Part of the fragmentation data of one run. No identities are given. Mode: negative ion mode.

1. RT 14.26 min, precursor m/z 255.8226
BEGIN PEAKS
(219.8455,100)
END PEAKS

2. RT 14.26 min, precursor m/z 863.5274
BEGIN PEAKS
(60.9507,100)
(102.0745,35)
(104.9737,39)
(213.0137,85)
(708.8192,69)
(708.9585,93)
END PEAKS

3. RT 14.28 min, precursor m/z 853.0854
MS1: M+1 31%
BEGIN PEAKS
(60.9460,29)
(179.2030,11)
(213.0149,35)
(357.8517,11)
(391.1307,12)
(577.9672,13)
(607.9587,10)
(701.5019,14)
(839.4700,12)
(853.0880,100)
END PEAKS

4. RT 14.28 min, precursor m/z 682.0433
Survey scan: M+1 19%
BEGIN PEAKS
(60.9446,9)
(60.9479,6)
(123.1402,4)
(143.0107,19)
(145.0265,4)
(213.0146,46)
(239.0123,6)
(269.0154,5)
(301.7036,12)
(453.0334,100)
(650.0560,11)
(682.0419,48)
END PEAKS

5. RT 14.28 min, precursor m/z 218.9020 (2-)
BEGIN PEAKS
(59.5529,11)
(60.7673,21)
(61.9873,29)
(159.8934,11)
(160.8418,100)
(170.9866,27)
(174.9897,65)
(178.9923,39)
(184.8760,18)
(190.9934,22)
(198.9816,40)
(198.9998,49)
(199.0173,15)
(201.8347,42)
(201.8798,14)
(202.8865,21)
(215.9007,95)
(215.9265,22)
END PEAKS

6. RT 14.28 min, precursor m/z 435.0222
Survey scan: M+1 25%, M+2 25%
BEGIN PEAKS
(215.8984,5)
(306.9996,1)
(327.0078,2)
(347.0125,2)
(367.0176,1)
(374.9850,1)
(395.0091,2)
(415.0222,2)
(435.0231,100)
END PEAKS

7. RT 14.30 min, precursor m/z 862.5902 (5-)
BEGIN PEAKS
(438.5701,74)
(701.8092,100)
(937.5828,74)
(1153.1285,75)
(1193.7373,79)
(1685.4209,81)
END PEAKS

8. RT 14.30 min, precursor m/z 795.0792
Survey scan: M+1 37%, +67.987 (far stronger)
BEGIN PEAKS
(60.9447,49)
(60.9476,45)
(93.0433,32)
(213.0127,39)
(239.9209,30)
(301.7088,72)
(701.5774,42)
(735.3018,37)
(795.0804,100)
END PEAKS

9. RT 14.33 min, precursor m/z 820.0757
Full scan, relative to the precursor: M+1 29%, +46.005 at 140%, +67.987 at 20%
BEGIN PEAKS
(60.9443,24)
(60.9474,37)
(281.2491,25)
(574.6683,21)
(702.0247,32)
(820.0739,100)
END PEAKS

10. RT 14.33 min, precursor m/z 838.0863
BEGIN PEAKS
(60.9448,70)
(60.9482,71)
(702.4404,64)
(747.7699,38)
(838.0799,100)
END PEAKS

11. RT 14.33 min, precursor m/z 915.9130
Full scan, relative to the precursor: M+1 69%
BEGIN PEAKS
(169.9564,47)
(319.6600,51)
(378.3548,62)
(429.4159,62)
(553.9354,55)
(702.4030,75)
(702.5234,65)
(915.9123,100)
END PEAKS

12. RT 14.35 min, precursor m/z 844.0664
BEGIN PEAKS
(60.9447,78)
(60.9474,100)
(222.0303,55)
(301.7072,98)
(644.2387,58)
END PEAKS

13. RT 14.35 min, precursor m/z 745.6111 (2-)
BEGIN PEAKS
(60.9403,22)
(60.9446,47)
(78.9580,22)
(80.0811,22)
(209.7109,21)
(255.2334,54)
(256.2368,33)
(281.2488,100)
(282.2536,68)
(670.9470,26)
END PEAKS

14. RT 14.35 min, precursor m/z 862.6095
BEGIN PEAKS
(60.9421,66)
(60.9454,47)
(122.0800,35)
(213.0137,100)
(323.8185,39)
(421.8589,37)
(592.5179,33)
(702.0005,87)
(784.7924,33)
(784.9527,38)
(852.3698,37)
END PEAKS

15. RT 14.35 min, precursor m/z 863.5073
BEGIN PEAKS
(80.9536,16)
(109.1481,15)
(189.9209,16)
(213.0144,29)
(218.0490,100)
(633.7310,16)
(646.3228,17)
(827.6401,18)
END PEAKS

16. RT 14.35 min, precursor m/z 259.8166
BEGIN PEAKS
(203.8317,2)
(218.0488,3)
(221.8424,100)
(223.8391,72)
(259.8156,3)
END PEAKS

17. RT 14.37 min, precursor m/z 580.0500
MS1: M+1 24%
BEGIN PEAKS
(347.0270,1)
(367.0355,9)
(471.0316,1)
(491.0467,2)
(559.0341,1)
(560.0400,2)
(580.0503,100)
END PEAKS

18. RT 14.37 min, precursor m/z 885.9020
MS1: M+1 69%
BEGIN PEAKS
(122.8426,18)
(219.0638,32)
(219.0875,55)
(239.9305,16)
(248.8674,20)
(362.3565,17)
(654.9202,19)
(691.8928,16)
(697.7499,17)
(807.7120,19)
(885.9094,100)
END PEAKS

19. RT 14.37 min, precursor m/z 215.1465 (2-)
BEGIN PEAKS
(58.4514,7)
(60.8590,14)
(70.5469,7)
(79.4668,6)
(84.5338,6)
(91.4917,8)
(125.8726,100)
(126.5898,7)
(128.9951,14)
(153.1276,10)
(157.8630,30)
(159.0423,11)
(166.9926,38)
(171.1031,12)
(182.8602,43)
(194.9875,63)
(195.0063,15)
(197.1181,11)
END PEAKS

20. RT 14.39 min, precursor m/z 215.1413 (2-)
BEGIN PEAKS
(60.9475,13)
(61.9875,6)
(125.8725,100)
(126.8797,6)
(128.9949,12)
(153.1274,11)
(157.8627,21)
(159.0419,12)
(164.9963,6)
(166.9919,25)
(171.1015,7)
(175.0001,7)
(182.8601,45)
(186.8975,5)
(194.9872,53)
(195.0063,11)
(195.0251,5)
(197.1185,12)
END PEAKS

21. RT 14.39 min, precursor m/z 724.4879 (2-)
BEGIN PEAKS
(116.4099,5)
(152.9953,25)
(191.5793,5)
(193.6362,6)
(277.2180,40)
(278.2183,7)
(279.2019,6)
(279.2335,90)
(280.2348,15)
(281.2492,100)
(282.2500,14)
(333.3523,5)
(415.2239,7)
(462.7921,5)
(881.2160,5)
END PEAKS

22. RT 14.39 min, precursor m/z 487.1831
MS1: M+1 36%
BEGIN PEAKS
(65.0167,6)
(73.0397,68)
(73.9290,5)
(85.0398,9)
(144.9892,5)
(157.1128,5)
(173.0584,8)
(259.1067,100)
(271.7478,5)
(314.1975,6)
(426.9950,10)
(487.1838,60)
END PEAKS

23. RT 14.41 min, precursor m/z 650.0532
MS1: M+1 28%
BEGIN PEAKS
(52.9518,3)
(213.0145,18)
(218.9489,14)
(348.0130,3)
(367.0233,4)
(387.0247,3)
(435.0229,8)
(436.0293,8)
(650.0509,100)
END PEAKS

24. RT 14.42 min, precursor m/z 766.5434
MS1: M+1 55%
BEGIN PEAKS
(60.9408,100)
(60.9442,68)
(64.0240,49)
(78.9583,46)
(96.9765,48)
(255.2337,55)
(277.2173,82)
(281.2491,88)
(283.2648,72)
(301.7060,90)
(353.2656,49)
(702.7344,69)
END PEAKS

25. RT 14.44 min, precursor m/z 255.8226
BEGIN PEAKS
(217.8503,2)
(219.8455,100)
END PEAKS

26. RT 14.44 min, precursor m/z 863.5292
BEGIN PEAKS
(88.0491,36)
(101.0526,36)
(213.0149,100)
END PEAKS

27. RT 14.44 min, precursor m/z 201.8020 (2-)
BEGIN PEAKS
(159.8930,5)
(164.8357,100)
(166.8327,30)
(201.8019,83)
(219.8458,3)
END PEAKS

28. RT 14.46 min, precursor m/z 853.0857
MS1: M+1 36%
BEGIN PEAKS
(60.9462,23)
(173.0383,8)
(213.0138,14)
(236.0469,9)
(298.6783,9)
(499.9559,9)
(701.2347,12)
(853.0883,100)
END PEAKS

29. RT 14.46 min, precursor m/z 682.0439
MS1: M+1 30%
BEGIN PEAKS
(60.9444,7)
(60.9478,7)
(76.9348,3)
(92.9949,5)
(143.0112,23)
(213.0147,41)
(239.0111,8)
(453.0332,100)
(650.0509,8)
(682.0425,53)
END PEAKS

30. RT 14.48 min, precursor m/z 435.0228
BEGIN PEAKS
(60.9459,2)
(154.8182,1)
(307.0023,1)
(327.0077,3)
(347.0105,2)
(367.0202,1)
(374.9887,1)
(394.9826,1)
(395.0026,1)
(415.0211,2)
(421.2171,1)
(435.0233,100)
END PEAKS

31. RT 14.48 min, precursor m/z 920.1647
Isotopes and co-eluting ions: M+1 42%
BEGIN PEAKS
(98.9552,33)
(274.8682,37)
(301.7036,100)
(419.1926,37)
(498.7797,35)
(702.5048,58)
(920.1642,65)
END PEAKS

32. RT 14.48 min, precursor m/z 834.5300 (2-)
BEGIN PEAKS
(60.9415,30)
(60.9446,17)
(78.9579,35)
(84.3125,17)
(88.5827,13)
(104.0504,14)
(152.9949,40)
(167.0216,16)
(169.2845,15)
(283.2671,100)
(301.6573,41)
(327.2351,21)
(410.1989,15)
(419.2541,22)
(702.4688,27)
(702.5886,19)
END PEAKS

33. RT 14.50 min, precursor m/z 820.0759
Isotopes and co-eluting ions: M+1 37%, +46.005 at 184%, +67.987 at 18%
BEGIN PEAKS
(57.0534,15)
(60.9453,42)
(148.8962,14)
(281.2448,17)
(348.6622,16)
(392.9052,15)
(702.0152,36)
(820.0803,100)
END PEAKS

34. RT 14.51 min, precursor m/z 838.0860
BEGIN PEAKS
(60.9443,100)
(152.9945,43)
(221.0358,44)
(656.2416,44)
(838.0838,71)
END PEAKS

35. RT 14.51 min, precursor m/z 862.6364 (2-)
BEGIN PEAKS
(60.9430,100)
(82.4519,41)
(213.0133,83)
(549.4100,39)
(702.1069,60)
(801.6053,36)
END PEAKS

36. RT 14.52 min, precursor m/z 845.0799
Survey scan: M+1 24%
BEGIN PEAKS
(60.9505,95)
(75.8975,33)
(88.9326,33)
(165.0689,33)
(231.8877,39)
(284.1847,30)
(301.7085,100)
(477.1318,40)
(500.6748,32)
(645.6125,38)
(654.5851,37)
(708.3062,91)
(845.0817,76)
END PEAKS

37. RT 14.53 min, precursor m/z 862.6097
BEGIN PEAKS
(60.9454,100)
(88.0809,29)
(196.8468,32)
(213.0150,71)
(624.2111,34)
(701.8991,72)
END PEAKS

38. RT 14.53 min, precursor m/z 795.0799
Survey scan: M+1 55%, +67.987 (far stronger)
BEGIN PEAKS
(60.9465,62)
(255.2337,21)
(281.2506,28)
(301.7155,34)
(702.3080,46)
(795.0797,100)
END PEAKS

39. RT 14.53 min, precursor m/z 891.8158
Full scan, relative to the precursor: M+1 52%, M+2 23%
BEGIN PEAKS
(91.8674,37)
(301.7043,100)
(457.0723,35)
(540.2502,39)
(662.4760,40)
(702.2436,47)
(702.3621,45)
END PEAKS

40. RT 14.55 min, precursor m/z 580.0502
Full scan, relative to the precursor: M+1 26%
BEGIN PEAKS
(367.0358,6)
(491.0463,1)
(511.0507,1)
(559.0368,2)
(560.0445,2)
(580.0504,100)
END PEAKS

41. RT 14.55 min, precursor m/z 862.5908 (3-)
BEGIN PEAKS
(219.0695,100)
(219.6347,37)
(220.4438,37)
(1124.8022,34)
(1752.3604,37)
END PEAKS

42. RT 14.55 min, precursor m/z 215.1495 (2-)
BEGIN PEAKS
(60.6267,8)
(61.9871,5)
(116.9951,7)
(118.7868,5)
(125.8725,100)
(126.8813,5)
(128.9956,11)
(153.1286,9)
(157.8623,35)
(159.0420,6)
(166.9930,24)
(169.3194,5)
(171.1020,8)
(182.8592,33)
(194.9874,47)
(195.0056,12)
(218.0418,21)
(218.0677,10)
END PEAKS

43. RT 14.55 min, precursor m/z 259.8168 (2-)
BEGIN PEAKS
(160.8416,2)
(217.8499,2)
(218.0473,3)
(221.8424,100)
(223.8392,72)
(259.8164,4)
END PEAKS

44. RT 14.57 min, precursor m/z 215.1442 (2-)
BEGIN PEAKS
(59.0128,5)
(60.9457,11)
(116.9949,5)
(125.8724,100)
(126.8806,9)
(127.8702,5)
(128.9952,9)
(153.1279,11)
(157.8625,37)
(159.0419,8)
(164.9948,6)
(166.9924,22)
(170.9441,5)
(171.1027,9)
(182.8597,36)
(194.9878,43)
(195.0064,7)
(197.1187,11)
END PEAKS

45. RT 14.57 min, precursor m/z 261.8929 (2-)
BEGIN PEAKS
(60.9450,5)
(99.9250,14)
(153.8682,14)
(160.8416,100)
(162.8385,4)
(202.8873,6)
(210.8930,8)
(219.8456,96)
(220.8536,6)
(223.8392,97)
(224.9083,7)
(225.7988,12)
(225.8356,21)
(228.9027,19)
(242.9189,21)
(243.8094,16)
(246.8693,36)
(261.8927,47)
END PEAKS

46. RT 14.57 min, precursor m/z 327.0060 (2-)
BEGIN PEAKS
(60.6766,2)
(76.6245,2)
(88.5740,2)
(92.3446,2)
(96.7113,2)
(99.2765,2)
(116.3773,1)
(135.1562,2)
(148.3547,2)
(216.9794,13)
(240.9893,3)
(241.1036,1)
(246.9977,2)
(260.2804,2)
(278.9845,2)
(286.9915,10)
(307.0008,20)
(327.0058,100)
END PEAKS

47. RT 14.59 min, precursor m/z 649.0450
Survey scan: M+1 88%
BEGIN PEAKS
(55.9549,1)
(59.9705,1)
(152.0585,1)
(159.0791,1)
(213.0151,3)
(218.8880,3)
(244.3006,1)
(327.0049,1)
(347.0125,2)
(367.0190,2)
(387.0240,1)
(435.0227,18)
(580.0537,2)
(629.0444,3)
(649.0459,100)
END PEAKS

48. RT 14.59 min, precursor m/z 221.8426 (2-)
BEGIN PEAKS
(60.9487,1)
(118.8990,1)
(141.8673,1)
(162.8386,12)
(176.8368,6)
(184.8764,1)
(186.8725,1)
(201.8789,1)
(202.8867,1)
(203.8319,2)
(203.8757,1)
(204.8832,2)
(215.0150,3)
(219.8451,1)
(221.8425,100)
(239.8537,1)
END PEAKS

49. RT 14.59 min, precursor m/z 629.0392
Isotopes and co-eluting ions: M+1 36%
BEGIN PEAKS
(60.9478,3)
(76.9579,1)
(214.8916,1)
(214.9477,2)
(214.9743,3)
(215.0084,12)
(215.0394,3)
(556.5306,2)
(609.0386,3)
(629.0396,100)
END PEAKS

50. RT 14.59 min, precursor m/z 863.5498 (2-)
BEGIN PEAKS
(60.9413,70)
(60.9442,68)
(60.9463,41)
(99.8063,36)
(132.8392,42)
(213.0143,100)
(301.6538,61)
(362.1046,51)
(367.7019,46)
(494.3907,48)
(702.7373,78)
END PEAKS

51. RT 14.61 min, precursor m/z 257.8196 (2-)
BEGIN PEAKS
(219.8455,44)
(221.8424,100)
(257.8199,3)
END PEAKS

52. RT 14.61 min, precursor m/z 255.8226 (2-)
BEGIN PEAKS
(219.8454,100)
END PEAKS

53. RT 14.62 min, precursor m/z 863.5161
BEGIN PEAKS
(60.9433,100)
(60.9762,41)
(200.7661,41)
(213.0145,100)
(293.1682,36)
(294.8237,38)
(304.6886,38)
(701.9988,75)
(702.1136,43)
(734.7333,49)
END PEAKS

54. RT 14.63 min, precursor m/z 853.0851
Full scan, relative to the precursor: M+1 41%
BEGIN PEAKS
(60.9442,19)
(60.9471,15)
(78.1016,11)
(107.8730,10)
(174.0872,11)
(191.1167,12)
(213.0142,32)
(549.1462,11)
(853.0892,100)
END PEAKS

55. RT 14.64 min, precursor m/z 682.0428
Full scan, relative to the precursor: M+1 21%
BEGIN PEAKS
(63.9447,4)
(76.9493,3)
(93.8818,4)
(112.9036,3)
(143.0108,21)
(160.8423,4)
(213.0143,38)
(239.0108,6)
(425.0211,4)
(453.0340,100)
(650.0547,8)
(682.0417,52)
END PEAKS

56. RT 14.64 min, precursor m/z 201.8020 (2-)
BEGIN PEAKS
(159.8936,4)
(164.8357,100)
(166.8328,30)
(201.8019,81)
(219.8454,3)
END PEAKS

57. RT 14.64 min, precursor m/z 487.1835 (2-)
BEGIN PEAKS
(60.8092,11)
(60.8126,11)
(63.8914,5)
(64.6392,5)
(64.7285,7)
(70.2538,5)
(73.0398,83)
(85.0398,8)
(173.0578,9)
(215.5458,71)
(259.1071,100)
(311.4490,6)
(322.9963,6)
(402.7616,6)
(426.9952,7)
(487.1834,63)
END PEAKS

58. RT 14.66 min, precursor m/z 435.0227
BEGIN PEAKS
(60.9454,1)
(105.0551,1)
(231.8587,1)
(263.2705,1)
(301.7089,1)
(306.9978,1)
(327.0043,2)
(347.0125,3)
(354.9855,1)
(374.9893,1)
(395.0046,1)
(415.0234,3)
(435.0235,100)
END PEAKS

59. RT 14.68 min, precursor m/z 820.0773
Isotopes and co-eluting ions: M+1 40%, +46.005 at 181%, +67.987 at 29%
BEGIN PEAKS
(60.9494,18)
(60.9524,31)
(61.9875,18)
(213.8108,14)
(485.7086,17)
(708.6883,26)
(708.8250,33)
(820.0731,100)
END PEAKS

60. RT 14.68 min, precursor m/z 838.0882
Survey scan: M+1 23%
BEGIN PEAKS
(59.6096,36)
(60.9453,100)
(61.6338,35)
(107.2576,44)
(117.5414,31)
(126.3210,33)
(127.6444,37)
(140.5832,36)
(701.6772,64)
END PEAKS

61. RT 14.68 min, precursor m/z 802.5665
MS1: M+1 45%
BEGIN PEAKS
(60.9424,100)
(177.9406,35)
(215.1435,36)
(255.2342,48)
(279.2363,46)
(290.0346,36)
(701.6487,41)
END PEAKS

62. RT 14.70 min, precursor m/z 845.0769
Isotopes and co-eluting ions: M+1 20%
BEGIN PEAKS
(60.9451,49)
(94.0313,19)
(215.2132,20)
(215.2452,18)
(301.7058,40)
(615.3040,22)
(701.9207,30)
(818.8418,23)
(845.0786,100)
END PEAKS

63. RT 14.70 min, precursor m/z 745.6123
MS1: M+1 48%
BEGIN PEAKS
(60.9473,45)
(255.2343,73)
(281.2500,100)
(282.2549,57)
(421.2137,30)
(491.3842,24)
END PEAKS

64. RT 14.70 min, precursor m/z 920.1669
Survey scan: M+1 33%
BEGIN PEAKS
(161.8550,99)
(373.1062,92)
(416.4785,100)
END PEAKS

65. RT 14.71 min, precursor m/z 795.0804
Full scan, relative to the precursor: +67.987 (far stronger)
BEGIN PEAKS
(60.9424,46)
(140.8990,18)
(146.8387,20)
(182.9652,23)
(213.0149,30)
(255.2321,28)
(281.2501,55)
(702.5123,33)
(795.0865,100)
END PEAKS

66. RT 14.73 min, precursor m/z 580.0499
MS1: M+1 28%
BEGIN PEAKS
(53.9632,1)
(60.9461,2)
(71.0156,1)
(367.0353,9)
(373.7368,1)
(491.0458,2)
(559.0396,1)
(560.0463,2)
(580.0500,100)
END PEAKS

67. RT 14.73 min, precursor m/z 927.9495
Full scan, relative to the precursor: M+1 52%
BEGIN PEAKS
(96.8560,16)
(499.4243,17)
(709.0396,57)
(927.9531,100)
END PEAKS

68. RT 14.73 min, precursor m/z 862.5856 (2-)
BEGIN PEAKS
(60.9409,45)
(60.9441,71)
(213.0144,67)
(222.0904,37)
(243.0764,31)
(257.0071,33)
(301.7041,100)
(570.8901,44)
(702.1492,50)
END PEAKS

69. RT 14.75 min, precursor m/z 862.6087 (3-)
BEGIN PEAKS
(183.0331,48)
(251.3910,49)
(321.7547,44)
(330.8171,56)
(371.6503,53)
(387.0297,56)
(710.6865,74)
(710.8172,100)
(2577.3953,56)
END PEAKS

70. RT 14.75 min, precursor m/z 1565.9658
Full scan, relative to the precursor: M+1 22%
BEGIN PEAKS
(119.6183,14)
(123.4326,13)
(157.7071,14)
(169.8973,13)
(188.7850,12)
(189.6645,14)
(217.0580,100)
END PEAKS

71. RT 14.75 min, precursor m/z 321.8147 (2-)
BEGIN PEAKS
(60.6734,5)
(96.9591,9)
(99.9251,16)
(134.8937,8)
(136.8914,4)
(155.8648,9)
(160.8414,5)
(162.8386,100)
(164.8355,5)
(217.0322,6)
(217.0573,15)
(225.7991,9)
(227.7956,12)
(243.8094,10)
(245.8064,15)
(300.9921,4)
(301.6588,5)
(303.8024,3)
END PEAKS

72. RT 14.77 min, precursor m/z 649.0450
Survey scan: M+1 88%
BEGIN PEAKS
(114.8427,1)
(213.0145,2)
(218.9590,5)
(319.1814,1)
(347.0103,2)
(367.0191,2)
(387.0263,2)
(405.0107,1)
(435.0227,19)
(499.5456,1)
(580.0488,2)
(629.0400,3)
(649.0460,100)
END PEAKS

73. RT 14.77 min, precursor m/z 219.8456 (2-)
BEGIN PEAKS
(160.8415,7)
(166.8661,1)
(184.8758,1)
(201.8346,3)
(201.8793,1)
(202.8868,1)
(215.0140,4)
(219.8455,100)
END PEAKS

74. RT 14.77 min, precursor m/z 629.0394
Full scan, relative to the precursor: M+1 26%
BEGIN PEAKS
(60.9505,2)
(60.9535,2)
(301.7155,2)
(344.7394,1)
(357.4217,2)
(416.0312,2)
(481.0076,2)
(508.9794,1)
(609.0342,2)
(629.0397,100)
END PEAKS

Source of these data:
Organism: Danio rerio
Acquired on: Thermo Q Exactive HF-X Orbitrap
Sample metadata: genotype: wild type; method: reversed phase C18, positive/negative switching, lipidomics; material: muscle; time: 4 weeks; chromatography: Reversed phase; ACQUITY UPLC BEH C18 (100 x 2.1mm,1.7um)
Project: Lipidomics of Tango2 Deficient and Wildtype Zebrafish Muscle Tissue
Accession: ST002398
